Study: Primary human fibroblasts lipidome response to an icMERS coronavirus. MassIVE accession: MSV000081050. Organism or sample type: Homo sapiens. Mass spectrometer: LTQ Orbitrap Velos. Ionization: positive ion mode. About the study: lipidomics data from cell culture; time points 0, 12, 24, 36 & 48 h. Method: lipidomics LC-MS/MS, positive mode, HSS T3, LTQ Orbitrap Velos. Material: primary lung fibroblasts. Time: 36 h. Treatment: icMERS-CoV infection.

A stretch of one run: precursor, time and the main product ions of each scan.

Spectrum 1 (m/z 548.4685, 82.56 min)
265.133 126
306.192 145
461.470 160
474.274 235
475.447 1000
488.406 349
489.416 373
490.410 218
491.310 133
503.525 156
513.439 222
530.508 660
531.452 839
539.850 299

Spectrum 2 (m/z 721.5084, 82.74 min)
184.124 1000
485.523 107
497.289 143
533.425 178
595.419 199
634.857 111
661.530 465
662.777 182
663.501 256
677.896 157
685.712 176
690.588 190
703.743 774
704.766 345

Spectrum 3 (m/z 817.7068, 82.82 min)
183.979 1000
185.053 290
186.017 71
757.997 67
758.735 50
799.872 424
800.720 61

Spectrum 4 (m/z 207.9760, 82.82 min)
102.016 7
165.015 8
166.086 14
190.123 15
207.976 1000

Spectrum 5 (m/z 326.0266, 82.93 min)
181.156 48
266.036 1000
266.997 391
268.139 54
283.255 50
290.271 62
307.345 214
308.299 201
309.357 84

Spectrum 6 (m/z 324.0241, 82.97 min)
137.136 67
179.046 74
180.128 46
184.974 48
263.270 180
264.044 1000
265.047 786
266.149 257
282.246 75
288.312 81
289.332 54
305.319 419
306.213 593
307.247 142

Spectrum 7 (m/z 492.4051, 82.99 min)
270.260 220
325.094 120
365.395 75
407.230 86
429.373 77
432.410 279
434.078 562
442.709 88
446.755 252
447.502 840
450.546 92
474.341 1000
475.317 327
484.214 195

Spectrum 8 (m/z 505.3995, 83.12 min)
281.177 64
297.351 79
337.376 68
420.213 62
439.460 63
445.294 349
446.383 141
447.434 206
448.369 74
469.684 112
477.452 103
487.521 1000
488.480 163
497.560 67

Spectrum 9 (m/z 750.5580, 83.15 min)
97.913 43
118.152 46
184.073 1000
185.077 238
186.077 122
207.960 80
296.774 48
398.286 44
399.730 43
468.429 57
538.820 47
556.818 48
626.588 67
648.112 51

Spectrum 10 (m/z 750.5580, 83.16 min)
184.014 433
364.245 256
385.284 101
387.384 133
390.437 575
404.304 94
626.581 673
665.458 129
690.494 435
691.603 211
692.944 218
714.509 170
732.701 1000
741.303 126

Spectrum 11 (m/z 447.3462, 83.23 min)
85.017 218
99.034 179
141.045 795
149.004 57
289.102 1000
307.180 351
429.430 57
431.239 46

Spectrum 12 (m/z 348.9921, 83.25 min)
115.066 424
281.197 500
288.982 1000
321.158 390

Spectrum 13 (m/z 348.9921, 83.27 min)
151.099 205
177.207 103
261.189 132
289.293 106
291.143 164
303.343 106
305.206 112
306.227 78
307.135 90
313.166 173
331.259 1000
332.270 173
339.824 84
340.943 174

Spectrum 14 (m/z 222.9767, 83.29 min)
123.113 106
149.154 75
153.115 55
163.138 161
164.127 115
166.052 107
176.957 454
179.159 91
181.056 169
182.062 374
187.043 70
204.044 94
205.167 1000
207.121 228

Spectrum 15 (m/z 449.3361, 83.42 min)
85.031 185
141.077 306
142.163 238
249.304 96
289.286 234
290.285 509
291.274 649
389.257 355
390.130 216
391.319 397
403.476 150
431.425 1000
432.411 232
433.276 151

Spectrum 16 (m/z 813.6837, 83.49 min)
184.038 1000
753.725 86
754.706 105
755.744 58
795.332 45
795.973 261

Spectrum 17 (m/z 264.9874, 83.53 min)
221.993 89
222.977 1000
223.978 688
224.979 271
264.987 708

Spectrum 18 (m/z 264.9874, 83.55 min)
96.971 87
123.141 64
132.146 838
133.172 621
134.136 209
181.099 186
205.150 190
206.062 80
207.160 304
219.218 63
222.107 95
229.232 92
247.115 1000
248.114 74

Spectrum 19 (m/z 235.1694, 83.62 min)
118.047 1000
179.118 79
192.990 105
217.111 179
218.215 41

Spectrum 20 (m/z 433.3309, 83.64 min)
85.091 312
127.063 650
141.113 829
149.058 390
275.123 974
289.182 1000
293.333 300
307.337 291
320.946 846
323.081 613
373.262 214
375.240 371
415.446 792
416.443 546

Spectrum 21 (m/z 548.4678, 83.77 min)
306.201 196
418.275 134
461.434 117
464.278 158
475.507 1000
486.889 193
488.318 185
489.292 267
490.319 419
512.418 134
530.385 615
531.447 877
532.540 151
540.182 687

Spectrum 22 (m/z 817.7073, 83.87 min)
183.948 1000
184.954 180
186.041 96
758.743 57
799.762 261

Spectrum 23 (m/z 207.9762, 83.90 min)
108.964 7
117.897 7
147.156 9
152.142 14
166.086 25
190.123 10
190.158 12
207.976 1000

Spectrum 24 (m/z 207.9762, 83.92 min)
57.070 59
88.031 85
124.093 189
137.081 61
148.150 249
149.031 193
150.077 193
151.089 69
163.132 250
164.174 219
167.059 46
173.174 87
190.127 1000
191.061 415

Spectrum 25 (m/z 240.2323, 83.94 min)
86.116 117
100.125 92
179.115 50
180.151 564
181.063 1000
182.060 729
187.224 43
196.200 72
198.122 45
199.104 44
200.004 50
205.197 54
212.255 58
223.197 266

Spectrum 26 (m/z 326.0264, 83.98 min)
183.137 43
265.312 67
266.026 1000
266.989 491
268.145 52
283.259 54
290.334 45
307.382 106
308.206 343
309.212 154

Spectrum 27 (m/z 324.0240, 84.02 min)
178.992 118
180.067 269
210.256 63
237.089 61
238.088 65
263.207 140
264.097 1000
265.014 677
265.904 159
278.238 86
289.335 78
305.260 245
306.200 462
307.232 99

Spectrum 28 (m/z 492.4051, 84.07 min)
289.236 118
325.265 104
393.138 95
406.995 114
411.284 99
418.488 95
431.766 129
432.446 315
433.229 195
434.368 249
447.308 814
457.390 126
474.472 1000
475.430 356

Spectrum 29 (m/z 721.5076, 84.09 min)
184.092 1000
185.055 220
371.294 182
491.507 215
538.685 168
595.240 181
597.691 246
618.081 176
636.446 173
661.673 618
662.513 226
663.710 460
703.662 917
704.712 405

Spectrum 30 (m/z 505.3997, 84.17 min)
134.996 94
423.348 170
445.458 446
446.327 94
447.357 297
448.488 111
462.229 118
463.552 167
470.348 114
473.441 118
475.339 110
487.405 1000
488.445 400
497.156 242

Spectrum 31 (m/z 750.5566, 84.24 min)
183.972 810
364.319 543
387.253 464
390.299 655
626.619 1000
665.267 201
690.512 223
714.260 303
714.927 288
732.080 206
732.857 675
733.688 270
742.594 199
750.557 934

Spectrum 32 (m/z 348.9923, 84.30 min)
94.069 375
215.900 354
216.138 350
246.958 455
268.205 349
288.984 1000
339.289 403
344.889 337

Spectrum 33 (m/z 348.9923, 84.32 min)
122.933 109
179.069 225
247.250 151
289.153 149
291.114 144
293.311 130
303.211 178
305.253 229
306.176 175
307.088 123
313.289 112
331.361 1000
332.277 160
340.779 96

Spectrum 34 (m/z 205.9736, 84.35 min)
105.078 14
164.106 17
189.043 15
190.243 14
205.974 1000

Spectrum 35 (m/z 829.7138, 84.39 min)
184.039 1000
741.504 67
744.601 51
769.914 45
770.703 54
771.519 142
783.645 67
793.920 57
811.796 500
812.845 41

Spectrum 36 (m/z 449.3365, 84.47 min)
99.116 125
141.051 350
142.048 304
143.176 97
290.229 268
291.210 393
309.327 180
389.246 236
390.658 99
391.267 219
392.265 110
421.357 86
431.425 1000
432.364 105

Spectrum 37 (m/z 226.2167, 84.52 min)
72.105 132
86.094 371
100.032 84
140.114 63
141.107 100
153.039 68
166.084 1000
167.130 512
180.094 80
181.056 117
184.082 109
184.977 75
208.157 726
209.203 200

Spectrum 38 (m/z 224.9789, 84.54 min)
112.960 52
122.886 56
137.054 77
163.972 66
165.136 268
169.043 68
179.011 1000
183.212 272
184.070 250
189.138 84
197.160 139
206.238 76
207.229 918
208.142 103

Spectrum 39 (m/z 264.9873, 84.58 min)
221.993 92
222.977 1000
223.978 694
224.979 272
264.987 708

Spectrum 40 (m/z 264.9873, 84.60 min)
132.034 763
133.083 860
134.135 84
153.146 79
177.174 270
181.006 121
191.154 92
207.040 189
209.194 76
219.150 228
223.099 79
229.290 100
247.212 1000
248.132 183

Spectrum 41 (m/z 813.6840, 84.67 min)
183.976 1000
728.520 59
753.653 73
754.607 176
755.629 68
795.826 362
796.700 42

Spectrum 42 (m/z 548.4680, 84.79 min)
245.311 120
306.249 123
417.388 94
418.348 208
475.506 877
485.476 130
487.527 144
488.741 185
489.449 386
490.416 325
513.458 123
530.439 461
531.394 1000
540.102 558

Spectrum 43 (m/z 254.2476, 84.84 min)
86.113 50
124.159 52
152.092 60
169.193 65
187.112 90
194.155 182
196.179 185
211.264 66
212.112 154
218.215 85
219.280 72
226.219 230
236.248 1000
237.285 317

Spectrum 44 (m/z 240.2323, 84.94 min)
86.101 216
140.100 43
180.052 374
181.003 1000
182.016 708
198.007 146
199.109 70
212.207 142
222.226 643
223.240 286

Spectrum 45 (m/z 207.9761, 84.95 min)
166.087 21
190.122 11
207.976 1000

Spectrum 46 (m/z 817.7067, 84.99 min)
184.023 1000
185.006 303
186.084 95
732.982 46
757.804 71
799.915 302
800.925 51

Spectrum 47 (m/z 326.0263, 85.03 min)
242.300 43
265.031 79
266.005 1000
266.958 406
268.162 118
284.101 92
307.332 166
308.301 289
309.228 98

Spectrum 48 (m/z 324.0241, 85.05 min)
222.977 189
264.003 450
264.987 1000

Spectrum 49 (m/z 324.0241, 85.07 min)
179.070 111
180.129 86
208.173 57
239.123 75
263.196 217
264.050 901
264.992 1000
266.056 233
272.200 62
282.226 57
296.353 92
305.243 453
306.268 565
307.284 194

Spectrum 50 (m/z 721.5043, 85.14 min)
184.080 1000
464.524 124
595.450 198
597.714 120
636.828 226
660.866 265
663.616 132
685.855 148
690.536 120
702.858 140
703.780 472
704.789 298
705.833 324
713.339 148

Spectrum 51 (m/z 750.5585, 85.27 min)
184.073 1000
185.077 254
517.718 40
540.012 41
626.584 114

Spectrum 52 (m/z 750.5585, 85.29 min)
184.016 939
185.050 212
364.273 553
390.181 457
578.497 172
604.773 173
626.668 1000
627.624 396
665.610 508
690.754 400
692.668 175
707.288 242
732.749 897
733.646 324

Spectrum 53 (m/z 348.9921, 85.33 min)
142.008 316
175.789 315
223.049 301
236.045 303
288.983 1000

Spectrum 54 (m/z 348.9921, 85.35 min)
136.984 62
187.030 154
195.094 127
233.139 116
265.193 75
289.214 466
290.227 102
291.206 299
303.264 113
306.254 131
307.276 279
308.156 63
321.322 148
331.128 1000

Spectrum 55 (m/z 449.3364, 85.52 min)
99.105 95
141.144 359
142.133 287
274.120 93
290.247 364
291.237 492
308.314 95
309.284 243
389.376 302
391.289 211
407.160 95
431.504 1000
432.443 252
433.319 168

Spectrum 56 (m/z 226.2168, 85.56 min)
72.065 154
86.037 411
100.132 312
140.075 147
153.184 101
166.037 1000
167.202 228
180.192 91
181.079 288
184.117 229
191.192 157
198.210 87
208.154 771
209.132 208

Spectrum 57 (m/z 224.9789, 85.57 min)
105.034 6
138.000 27
162.000 11
164.922 8
166.957 104
166.980 7
179.027 34
183.113 14
184.968 6
196.966 13
207.975 5
224.979 1000

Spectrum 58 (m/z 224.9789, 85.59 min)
121.049 111
124.080 42
141.097 53
155.137 117
161.143 71
165.045 360
166.138 114
167.039 52
179.048 1000
183.147 246
183.983 94
197.078 322
207.151 873
208.252 126

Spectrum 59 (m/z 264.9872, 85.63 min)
221.993 88
222.977 1000
223.978 694
224.979 285
264.987 689

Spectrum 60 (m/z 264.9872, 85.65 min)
110.926 61
132.086 767
133.054 596
163.156 97
180.965 118
191.021 62
207.036 159
209.265 72
219.199 85
220.164 116
223.059 186
237.259 81
247.170 1000
248.128 91
